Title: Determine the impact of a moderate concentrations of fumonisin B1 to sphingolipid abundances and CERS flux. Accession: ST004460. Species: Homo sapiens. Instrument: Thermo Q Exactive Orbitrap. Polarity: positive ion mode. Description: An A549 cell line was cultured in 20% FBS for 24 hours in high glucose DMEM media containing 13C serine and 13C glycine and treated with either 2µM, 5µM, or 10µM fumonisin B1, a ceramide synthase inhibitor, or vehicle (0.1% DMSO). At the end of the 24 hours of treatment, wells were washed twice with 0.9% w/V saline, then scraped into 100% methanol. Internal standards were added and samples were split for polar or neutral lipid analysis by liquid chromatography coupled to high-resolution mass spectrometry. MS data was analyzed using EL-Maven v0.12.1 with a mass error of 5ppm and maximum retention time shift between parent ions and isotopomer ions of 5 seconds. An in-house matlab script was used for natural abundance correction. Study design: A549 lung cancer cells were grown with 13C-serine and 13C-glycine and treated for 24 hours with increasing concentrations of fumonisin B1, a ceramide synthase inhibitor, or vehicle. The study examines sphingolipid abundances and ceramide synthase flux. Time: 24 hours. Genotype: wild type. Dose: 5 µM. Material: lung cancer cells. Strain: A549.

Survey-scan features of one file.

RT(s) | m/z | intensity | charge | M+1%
785 | 851.780 | 2.5e5 | - | -
785 | 854.604 | 2.2e5 | - | -
785 | 927.743 | 1.9e5 | - | -
785 | 793.712 | 1.9e5 | - | -
785 | 919.853 | 1.7e5 | - | -
786 | 930.846 | 1.8e5 | - | -
787 | 548.504 | 1.1e6 | 1 | 36
787 | 579.583 | 6.1e5 | 1 | 47
787 | 786.638 | 2.7e5 | 1 | 43
787 | 832.716 | 2.5e5 | 1 | 57
787 | 974.752 | 1.9e5 | 1 | 58
787 | 871.680 | 1.5e5 | - | -
787 | 553.460 | 3.1e5 | - | -
787 | 840.635 | 1.9e5 | - | -
787 | 915.666 | 1.7e5 | - | -
787 | 904.825 | 1.4e5 | - | -
788 | 692.635 | 4.8e5 | - | -
789 | 794.644 | 2.9e5 | 1 | 61
789 | 864.693 | 2.3e5 | - | -
789 | 832.623 | 1.8e5 | - | -
789 | 782.679 | 1.7e5 | 1 | 60
789 | 339.290 | 1.7e6 | 1 | 22
789 | 861.683 | 5.9e5 | 1 | 56
789 | 803.628 | 3.9e5 | 1 | 26
789 | 659.598 | 3.5e5 | 1 | 45
789 | 595.530 | 3.1e5 | 1 | 55
790 | 890.818 | 8.7e5 | - | -
790 | 633.486 | 4.7e5 | 1 | 55
790 | 820.664 | 2.7e5 | 1 | 68
790 | 872.652 | 2.2e5 | 1 | 78
790 | 880.621 | 2.2e5 | - | -
790 | 822.599 | 4.3e5 | 1 | 53
790 | 798.684 | 3.9e5 | 1 | 53
790 | 835.717 | 3.2e5 | - | -
790 | 693.639 | 3.0e5 | - | -
790 | 1212.037 | 3.0e5 | 1 | 87
790 | 712.588 | 2.8e5 | 1 | 54
790 | 780.673 | 1.6e5 | 1 | 77
791 | 811.668 | 7.7e5 | 1 | 56
791 | 829.709 | 2.3e5 | - | -
791 | 494.530 | 2.0e5 | - | -
791 | 628.603 | 9.8e5 | 1 | 54
791 | 646.614 | 5.6e5 | 1 | 56
791 | 668.596 | 3.7e5 | 1 | 53
791 | 662.573 | 3.1e5 | 1 | 56
791 | 738.735 | 2.1e5 | - | -
791 | 940.835 | 1.8e5 | - | -
792 | 864.647 | 1.5e6 | 1 | 54
792 | 802.624 | 8.9e5 | - | -
792 | 697.590 | 2.2e5 | - | -
792 | 788.654 | 3.3e5 | - | -
793 | 804.590 | 5.2e5 | 1 | 52
794 | 855.684 | 1.5e6 | 1 | 47
794 | 839.688 | 1.5e6 | 1 | 45
794 | 824.619 | 7.6e5 | 1 | 59
794 | 622.604 | 3.9e5 | 1 | 36
794 | 880.680 | 3.0e5 | 1 | 55
794 | 919.718 | 2.2e5 | - | -
794 | 641.588 | 2.1e5 | - | -
794 | 846.599 | 1.7e5 | - | -
794 | 843.713 | 1.6e5 | - | -
794 | 683.598 | 1.4e5 | - | -
794 | 911.638 | 1.4e5 | 1 | 81
795 | 903.742 | 7.0e5 | - | -
795 | 565.520 | 3.5e5 | - | -
795 | 905.748 | 1.6e5 | - | -
795 | 895.774 | 1.5e5 | - | -
795 | 854.683 | 1.0e6 | - | -
795 | 640.615 | 1.7e5 | - | -
795 | 881.625 | 1.5e5 | 1 | 70
795 | 961.805 | 1.5e5 | - | -
796 | 368.321 | 1.6e6 | 1 | 25
796 | 676.533 | 8.8e5 | 1 | 42
796 | 866.648 | 3.3e5 | 1 | 56
796 | 637.571 | 2.4e5 | - | -
796 | 619.560 | 2.2e5 | - | -
796 | 332.321 | 1.3e6 | 1 | 22
796 | 654.598 | 6.7e5 | - | -
796 | 666.641 | 4.9e5 | 1 | 57
796 | 1658.387 | 3.4e5 | 1 | 99
796 | 659.553 | 3.0e5 | - | -
796 | 1298.130 | 2.7e5 | 1 | 104
796 | 1667.375 | 1.6e5 | - | -
797 | 900.793 | 1.1e6 | 1 | 25
797 | 630.620 | 7.8e5 | 1 | 42
797 | 1680.370 | 3.8e5 | 1 | 108
797 | 917.684 | 3.5e5 | - | -
797 | 1678.362 | 2.2e5 | 1 | 103
797 | 754.693 | 1.9e5 | - | -
797 | 1488.246 | 1.7e5 | 1 | 136
797 | 778.553 | 1.5e5 | - | -
797 | 913.643 | 1.4e5 | - | -
797 | 319.284 | 1.4e5 | - | -
798 | 886.787 | 3.8e5 | - | -
798 | 732.591 | 2.4e5 | - | -
798 | 931.853 | 2.1e5 | - | -
798 | 605.541 | 1.9e5 | - | -
798 | 619.622 | 1.9e5 | - | -
798 | 625.520 | 1.8e5 | - | -
798 | 908.633 | 1.8e5 | - | -
